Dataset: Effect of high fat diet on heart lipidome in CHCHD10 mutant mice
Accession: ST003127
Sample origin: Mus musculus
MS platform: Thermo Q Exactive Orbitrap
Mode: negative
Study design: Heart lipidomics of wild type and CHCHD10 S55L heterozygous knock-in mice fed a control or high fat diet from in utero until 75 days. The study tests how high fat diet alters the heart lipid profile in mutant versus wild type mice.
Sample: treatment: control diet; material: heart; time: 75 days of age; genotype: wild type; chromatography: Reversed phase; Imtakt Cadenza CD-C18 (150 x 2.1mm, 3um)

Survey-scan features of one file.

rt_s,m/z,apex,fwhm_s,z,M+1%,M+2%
522,466.331,6.8e4,10,1,26,-
522,834.555,4.5e4,16,1,59,22
525,481.333,6.1e4,11,1,30,-
525,466.167,4.4e4,10,1,35,-
527,499.365,2.1e5,10,1,29,7
527,279.233,1.3e5,11,1,23,-
527,379.158,6.0e4,15,-,-,-
528,1012.185,4.6e4,9,1,28,-
530,299.260,1.2e5,10,1,21,-
530,578.349,6.8e4,11,1,28,9
536,797.115,2.1e5,9,1,41,84
536,525.381,1.6e5,10,1,30,6
536,815.081,1.4e5,9,1,47,62
537,604.365,1.2e5,10,1,33,-
542,399.324,4.3e4,10,1,22,-
546,329.249,1.1e5,10,1,27,-
550,596.395,1.2e5,11,1,41,9
552,923.508,6.0e4,11,1,56,-
556,566.257,6.1e4,7,1,13,-
557,533.292,5.3e5,9,1,35,4
557,601.280,1.9e5,9,1,36,8
557,523.263,8.5e4,10,1,26,32
557,669.267,7.9e4,9,1,23,-
557,595.263,6.9e4,9,1,41,-
557,618.272,6.2e4,9,1,27,-
557,549.266,5.8e4,9,-,-,-
557,663.250,5.1e4,9,1,33,-
557,585.264,5.1e4,9,1,31,-
557,563.283,4.6e4,9,1,35,-
568,923.508,5.6e4,11,1,55,18
575,736.521,3.7e5,10,1,54,12
587,467.321,1.9e5,10,1,30,4
587,945.490,4.6e4,10,1,41,-
588,923.508,1.7e5,11,1,50,19
590,495.310,6.7e4,10,1,25,-
591,479.321,1.2e5,10,1,31,-
605,866.558,9.5e4,24,1,56,-
607,355.159,7.2e4,11,-,-,-
607,341.270,5.8e4,10,1,23,-
610,510.155,4.4e4,10,1,33,-
610,442.167,4.1e4,10,1,31,-
611,1023.226,5.6e4,9,1,35,16
611,423.328,5.3e4,27,-,-,-
611,1040.216,5.1e4,10,1,34,19
612,255.233,7.2e4,14,1,24,-
620,650.951,4.6e4,26,1,50,37
621,468.183,6.9e4,10,1,32,-
621,236.106,5.6e4,23,-,-,-
621,473.284,5.5e4,22,1,43,-
621,818.559,5.2e4,12,1,52,17
621,242.944,4.8e4,380,-,-,-
621,265.148,4.7e4,31,-,-,-
621,366.227,4.2e4,11,1,24,-
622,293.176,2.2e5,27,1,20,-
622,536.170,6.7e4,11,1,35,-
622,400.148,5.5e4,11,1,31,34
622,634.883,5.0e4,22,1,42,-
623,281.249,2.0e5,14,1,20,-
623,381.175,6.6e4,11,-,-,-
623,459.130,5.0e4,10,-,-,-
623,221.155,4.9e4,25,-,-,-
628,492.347,1.7e5,11,1,27,6
629,925.523,4.4e4,14,1,56,22
629,493.335,4.2e4,10,1,27,-
631,653.465,5.7e4,15,1,51,-
634,842.557,6.1e4,11,1,52,-
637,933.493,1.4e5,10,1,59,19
637,971.508,8.0e4,10,1,58,21
637,1001.480,5.2e4,10,1,44,19
638,950.482,7.6e4,10,1,53,-
640,249.979,2.0e5,5,-,-,-
640,235.927,1.2e5,5,-,-,-
640,527.396,6.8e4,11,1,35,-
647,804.521,6.3e4,26,1,52,-
650,606.381,8.4e4,10,1,31,-
654,901.547,5.2e4,11,1,42,15
657,590.447,6.7e4,11,1,39,-
658,791.489,4.4e4,12,1,45,-
664,841.505,3.2e5,10,1,56,18
665,909.492,4.5e4,10,1,56,-
665,828.485,4.3e4,16,1,52,16
667,911.463,1.2e5,14,2,101,-
669,903.466,8.4e4,15,2,93,-
669,806.536,4.7e4,12,1,47,-
673,605.407,3.3e5,11,1,39,9
673,624.426,9.9e4,11,1,35,8
673,867.521,7.5e4,11,1,64,18
673,673.395,4.8e4,11,1,49,-
675,590.447,1.4e5,10,1,34,-
685,817.505,5.3e5,11,1,49,13
685,885.493,6.3e4,11,1,55,20
686,923.508,2.4e5,13,1,47,16
686,945.491,5.8e4,13,1,55,-
688,764.552,1.0e5,11,1,60,13
695,602.448,7.1e4,13,1,35,-
695,443.248,4.9e4,15,1,30,-
695,1303.572,4.6e4,15,1,74,25
701,560.437,7.5e4,10,1,34,-
705,866.557,4.1e4,20,1,51,-
714,793.504,2.2e5,10,1,49,15
714,944.469,1.1e5,12,1,53,-
714,935.508,8.3e4,11,1,66,27
715,876.481,2.6e5,12,1,53,21
715,939.480,1.0e5,12,1,68,16
715,961.458,6.7e4,11,1,57,16
715,1012.456,4.3e4,12,1,57,33
717,672.451,1.0e5,11,1,41,-
717,843.520,7.2e4,11,1,66,17
719,474.363,4.6e4,11,1,26,-
720,689.441,6.0e4,12,1,34,-
722,560.436,5.0e4,11,1,28,-
725,894.589,5.5e4,15,1,59,18
727,590.447,4.8e4,11,1,38,-
729,880.516,8.6e4,14,1,76,28
730,1063.029,4.4e4,17,2,99,-
732,905.521,8.1e4,12,1,55,18
736,769.505,2.6e5,10,1,48,12
742,1287.576,4.2e4,16,1,73,27
745,1532.836,5.0e4,13,1,78,43
746,843.520,1.6e5,12,1,67,17
747,574.452,2.2e5,11,1,36,7
751,920.469,2.0e5,12,1,46,16
751,988.457,7.2e4,11,1,53,18
751,804.520,4.4e4,16,1,51,-
752,852.481,3.9e5,12,1,52,-
752,915.480,1.7e5,12,1,44,15
752,937.459,1.1e5,12,1,44,21
752,914.452,5.4e4,12,-,-,-
752,888.458,4.4e4,12,1,57,46
752,982.439,4.2e4,12,1,56,23
754,869.536,1.6e5,12,1,56,17
754,940.535,7.0e4,13,1,53,-
756,872.547,3.7e5,27,1,52,16
759,870.589,8.4e4,12,1,46,15
759,650.951,4.3e4,28,-,-,-
760,283.265,7.1e4,17,-,-,-
760,949.509,6.0e4,12,1,59,-
760,473.283,4.3e4,12,1,24,-
762,881.521,4.7e5,12,1,52,16
762,856.514,1.2e5,26,-,-,-
764,618.478,3.6e5,12,1,41,8
764,817.505,9.1e4,11,1,53,-
765,806.536,6.9e4,12,1,49,17
767,793.505,5.1e4,12,1,62,-
768,574.452,4.6e5,12,1,36,5
768,1370.782,3.3e5,12,1,80,33
768,1438.770,4.6e4,11,1,79,32
771,855.505,7.4e4,14,-,-,-
771,795.520,5.4e4,12,1,54,-
776,828.482,6.2e4,16,1,54,-
778,806.500,4.2e5,16,1,49,15
780,939.552,9.3e4,12,1,67,17
780,912.535,4.4e4,11,1,65,48
781,990.550,1.6e5,12,1,65,20
781,887.508,1.1e5,12,1,54,12
781,1058.538,6.0e4,12,1,63,-
781,1007.540,4.2e4,13,1,51,-
782,904.499,5.9e4,12,1,48,-
782,955.495,4.6e4,10,1,50,-
784,857.520,2.8e5,12,1,49,16
784,925.523,1.5e5,16,-,-,-
787,926.526,6.7e4,17,-,-,-
790,1167.703,4.7e5,12,1,68,30
790,1235.690,8.3e4,13,-,-,-
792,849.550,2.1e5,15,1,33,7
792,574.452,1.3e5,12,1,36,6
792,916.534,7.9e4,13,1,45,19
792,901.547,4.6e4,13,1,39,-
792,865.537,4.2e4,12,1,52,-
794,925.479,1.6e5,13,1,52,-
794,1236.691,7.1e4,17,1,56,17
795,1219.695,1.1e5,12,1,60,27
795,907.538,6.9e4,11,1,55,15
796,761.547,1.2e5,12,1,45,14
796,604.463,6.9e4,13,1,41,-
796,743.488,6.9e4,23,1,55,-
797,925.980,1.6e5,13,1,26,-
798,869.535,1.3e5,11,1,60,20
798,951.474,8.1e4,16,2,99,-
798,793.504,4.5e4,15,1,54,-
800,852.482,1.0e5,13,1,55,-
800,762.510,4.3e4,26,-,-,-
801,845.536,5.5e4,15,1,55,21
802,782.536,5.8e4,11,1,44,-
802,869.472,5.1e4,13,1,44,-
803,878.497,4.8e4,11,1,55,-
805,856.515,2.7e5,13,-,-,-
808,745.504,9.7e4,12,1,45,13
808,812.503,5.6e4,12,1,48,49
808,870.588,4.3e4,22,1,47,22
809,890.518,2.5e5,11,1,53,-
809,839.521,1.6e5,12,1,50,-
809,958.506,8.8e4,12,1,55,-
809,907.504,6.3e4,11,1,51,-
812,618.478,6.2e4,12,1,42,-
812,880.493,4.8e4,13,-,-,-
813,1177.723,1.2e5,13,1,72,29
813,833.518,7.3e4,14,1,31,-
814,795.520,3.4e5,12,1,58,-
814,1474.829,1.4e5,13,1,73,33
814,863.508,4.6e4,11,1,53,-
815,930.488,1.4e5,13,2,98,-
815,892.531,7.0e4,16,1,59,-
817,652.457,1.6e5,13,1,40,-
817,1034.537,1.1e5,12,1,57,17
817,956.520,4.4e4,12,1,65,-
818,824.544,4.4e5,16,1,45,15
818,966.549,3.0e5,12,1,57,21
818,797.517,2.8e5,12,1,58,19
818,915.552,1.7e5,13,-,-,-
818,888.534,8.5e4,11,1,57,-
818,904.512,8.0e4,13,1,56,-
818,1051.525,5.4e4,10,-,-,-
818,1028.517,4.3e4,12,1,48,-
819,983.538,8.0e4,12,-,-,-
820,841.534,4.4e4,17,-,-,-
821,901.543,1.1e5,12,1,60,-
821,978.503,5.6e4,20,1,55,-
821,1052.513,5.2e4,24,-,-,-
821,1046.491,4.6e4,20,1,70,-
821,1086.489,4.6e4,15,-,-,-
823,906.507,6.1e4,23,-,-,-
823,932.506,5.2e4,22,-,-,-
823,867.543,4.4e4,22,-,-,-
824,916.532,4.7e5,20,1,50,17
824,769.503,3.2e5,12,1,44,-
824,984.520,1.8e5,20,1,52,20
824,1017.494,1.4e5,12,1,68,-
824,838.518,1.2e5,22,-,-,-
824,1034.481,6.1e4,14,1,69,42
824,1011.478,4.8e4,14,1,71,31
825,949.507,4.3e5,12,1,57,21
825,1085.481,5.7e4,14,-,-,-
825,900.517,5.2e4,20,-,-,-
826,966.496,1.7e5,13,1,62,-
826,939.480,6.6e4,14,1,59,50
826,821.536,5.5e4,29,-,-,-
826,804.518,4.4e4,22,1,54,-
827,834.509,4.5e5,12,1,57,20
828,924.577,1.3e5,12,1,65,16
828,1331.601,1.2e5,16,1,77,38
828,787.523,1.2e5,12,1,78,-
828,722.499,8.5e4,12,1,40,-
828,902.497,7.0e4,12,1,77,-
828,855.511,4.5e4,16,-,-,-
830,743.492,6.0e4,10,1,47,-
830,665.298,5.7e4,19,2,69,-
831,736.526,7.1e4,12,1,43,-
832,975.525,1.3e5,14,-,-,-
832,992.513,5.3e4,13,1,47,-
837,810.509,4.4e4,16,1,58,-
839,760.493,2.2e5,14,1,48,18
839,856.497,5.2e4,10,1,44,-
842,588.467,5.3e5,15,1,34,-
843,896.469,9.3e4,8,1,46,-
843,891.478,8.6e4,8,1,48,19
843,872.553,4.2e4,14,-,-,-
844,828.481,2.3e5,9,1,52,16
844,748.513,1.6e5,16,1,40,-
844,762.541,1.2e5,12,1,40,-
844,922.484,4.8e4,5,-,-,-
844,1163.499,4.1e4,7,-,-,-
845,976.528,1.2e5,21,1,60,-
845,809.508,6.6e4,8,-,-,-
845,685.526,6.1e4,5,-,-,-
845,1157.482,5.4e4,5,-,-,-
845,1044.512,5.2e4,6,-,-,-
845,1002.507,5.0e4,6,-,-,-
845,735.521,4.9e4,7,-,-,-
845,1085.542,4.4e4,4,-,-,-
845,643.435,4.1e4,8,-,-,-
846,813.538,2.5e5,12,-,-,-
846,1095.511,1.0e5,10,-,-,-
846,1089.492,7.2e4,8,-,-,-
846,309.171,5.3e4,10,-,-,-
848,1027.525,2.7e5,20,1,40,19
848,1056.529,5.6e4,5,1,89,-
848,1133.476,5.6e4,6,1,104,-
848,1063.502,4.7e4,12,-,-,-
849,959.536,6.0e5,19,1,54,-
849,808.505,2.7e5,18,-,-,-
849,933.523,1.9e5,19,1,90,-
849,1026.508,1.8e5,16,-,-,-
849,1023.491,1.4e5,15,1,79,-
849,1073.508,1.2e5,19,1,47,-
849,1000.505,1.2e5,20,-,-,-
849,1020.493,8.8e4,14,-,-,-
850,1005.523,3.0e5,16,1,36,-
850,1079.531,1.9e5,20,1,45,-
850,236.105,1.0e5,17,-,-,-
850,1575.106,1.0e5,5,1,99,-
850,1065.487,9.9e4,8,-,-,-
850,871.550,7.7e4,14,-,-,-
850,1091.482,7.2e4,10,1,59,-
851,218.642,1.9e5,13,-,-,-
851,749.544,1.1e5,10,1,49,-
851,1062.497,1.0e5,20,-,-,-
851,1094.494,7.8e4,16,-,-,-
851,218.893,7.3e4,13,-,-,-
851,786.507,7.3e4,10,-,-,-
852,814.539,4.5e5,15,1,59,25
852,1072.504,1.9e5,19,-,-,-
852,988.539,1.5e5,15,1,71,50
852,1140.493,1.0e5,6,-,-,-
852,918.588,8.4e4,15,-,-,-
852,695.996,7.1e4,8,-,-,-
852,873.886,7.1e4,9,-,-,-
852,218.520,6.7e4,8,-,-,-
852,1039.484,5.3e4,6,-,-,-
852,1065.995,5.1e4,13,2,106,-
853,1004.519,4.7e5,15,-,-,-
853,958.522,4.4e5,15,-,-,-
853,893.557,4.1e5,14,1,24,-
853,926.531,4.0e5,10,1,52,21
853,932.521,3.9e5,17,-,-,-
853,994.520,1.2e5,14,-,-,-
853,1015.640,1.2e5,14,-,-,-
853,868.535,9.2e4,12,-,-,-
853,820.518,9.1e4,27,-,-,-
853,1090.481,8.7e4,19,-,-,-
853,221.154,8.0e4,22,-,-,-
853,1019.493,7.4e4,20,-,-,-
853,875.249,7.4e4,9,-,-,-
853,935.521,6.2e4,15,-,-,-
853,651.951,5.6e4,7,-,-,-
855,1165.988,1.9e5,142,-,-,-
855,1078.523,1.9e5,20,-,-,-
855,854.497,1.7e5,20,-,-,-
855,1022.490,1.7e5,16,-,-,-
855,961.543,9.0e4,16,-,-,-
855,922.484,7.4e4,14,-,-,-
856,218.768,6.1e4,16,-,-,-
857,835.523,1.2e5,20,-,-,-
857,1088.480,5.7e4,17,-,-,-
857,948.495,4.8e4,7,-,-,-
858,734.476,4.1e5,12,1,47,-
858,632.493,2.4e5,13,1,34,-
858,790.502,9.9e4,9,-,-,-
858,1001.510,6.7e4,10,-,-,-
858,1016.643,6.7e4,14,-,-,-
858,1025.494,5.6e4,16,-,-,-
859,216.497,5.7e4,7,-,-,-
860,855.499,1.0e5,17,-,-,-
860,852.575,8.8e4,9,1,30,-
862,1061.490,1.2e5,22,1,65,18
862,957.441,5.9e4,9,-,-,-
862,998.446,5.6e4,8,1,90,-
862,721.481,5.5e4,3,-,-,-
862,959.444,5.3e4,16,-,-,-
862,1166.992,4.9e4,61,-,-,-
862,956.438,4.4e4,7,-,-,-
863,993.493,3.8e5,10,1,53,19
863,987.477,1.7e5,13,1,66,30
863,915.478,1.3e5,12,1,67,69
863,1055.460,7.9e4,13,-,-,-
863,1024.424,6.6e4,6,-,-,-
863,831.502,4.7e4,6,-,-,-
863,341.003,4.3e4,7,-,-,-
864,942.496,4.8e5,13,1,44,20
864,841.534,1.4e5,13,1,47,-
864,589.470,1.2e5,15,-,-,-
864,1307.599,8.2e4,13,1,96,-
864,214.382,6.9e4,9,-,-,-
864,1002.447,4.2e4,9,-,-,-
865,878.497,1.6e5,12,1,50,30
865,1010.481,1.1e5,19,-,-,-
865,1077.043,8.4e4,24,2,148,-
865,893.536,8.4e4,10,-,-,-
865,861.489,6.5e4,8,1,50,-
866,1466.972,1.4e5,156,-,-,-
866,736.492,1.2e5,10,-,-,-
866,924.488,1.1e5,16,-,-,-
866,1009.474,9.5e4,16,-,-,-
866,1166.726,8.2e4,7,-,-,-
866,946.483,7.4e4,8,-,-,-
866,895.484,6.7e4,12,-,-,-
866,635.882,4.2e4,15,-,-,-
867,1037.503,8.6e4,14,-,-,-
867,1078.047,8.1e4,17,-,-,-
867,1165.722,6.6e4,12,-,-,-
867,985.460,6.6e4,15,-,-,-
867,294.179,6.3e4,18,-,-,-
867,1103.470,6.3e4,15,-,-,-
867,1078.466,5.6e4,15,-,-,-
867,242.176,4.1e4,7,-,-,-
869,231.931,2.9e5,97,-,-,-
869,1003.493,1.1e5,15,-,-,-
869,984.483,4.8e4,6,-,-,-
869,846.529,4.5e4,14,-,-,-
870,1019.509,5.4e5,14,1,53,21
870,941.490,2.5e5,20,-,-,-
870,967.495,1.8e5,12,-,-,-
870,916.532,1.5e5,12,-,-,-
870,634.882,9.7e4,21,-,-,-
870,981.505,8.3e4,10,-,-,-
870,982.452,6.9e4,12,-,-,-
870,1051.446,6.7e4,15,-,-,-
870,1149.465,4.5e4,14,-,-,-
870,737.496,4.4e4,6,-,-,-
870,1053.444,4.3e4,12,-,-,-
